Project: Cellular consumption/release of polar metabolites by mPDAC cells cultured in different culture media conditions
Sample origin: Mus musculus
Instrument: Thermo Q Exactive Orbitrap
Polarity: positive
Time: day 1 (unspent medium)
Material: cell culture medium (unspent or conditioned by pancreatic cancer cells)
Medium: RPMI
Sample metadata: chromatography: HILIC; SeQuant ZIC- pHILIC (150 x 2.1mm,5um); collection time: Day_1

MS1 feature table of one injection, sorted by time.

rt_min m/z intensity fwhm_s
15.05 138.059 6.6e4 17
15.05 536.865 6.0e4 18
15.05 93.019 5.7e4 10
15.05 117.451 5.2e4 13
15.07 638.287 1.0e5 14
15.07 206.271 6.3e4 13
15.07 138.062 6.3e4 12
15.07 98.837 6.0e4 13
15.07 464.882 5.8e4 6
15.07 128.710 5.5e4 20
15.07 121.088 5.4e4 18
15.07 237.908 4.9e4 16
15.07 115.965 4.5e4 14
15.07 74.250 4.5e4 5
15.09 154.086 6.0e4 17
15.11 138.022 4.8e4 18
15.13 175.057 9.9e4 10
15.13 469.809 4.9e4 24
15.15 301.949 4.9e4 23
15.17 662.515 7.8e4 10
15.17 197.556 4.6e4 20
15.17 384.584 4.5e4 25
15.17 226.108 4.4e4 13
15.19 175.112 6.2e5 18
15.19 175.090 1.4e5 16
15.19 638.307 1.1e5 13
15.19 173.104 7.1e4 17
15.19 586.862 5.7e4 6
15.19 198.124 4.5e4 6
15.21 159.633 5.5e4 14
15.21 100.076 5.0e4 22
15.23 424.007 6.5e4 12
15.23 464.329 5.8e4 11
15.23 189.149 4.8e4 20
15.25 444.895 5.3e4 13
15.29 175.113 5.7e5 7
15.31 113.108 4.5e4 14
15.31 171.139 4.3e4 12
15.33 177.127 7.7e4 18
15.35 105.043 5.6e5 26
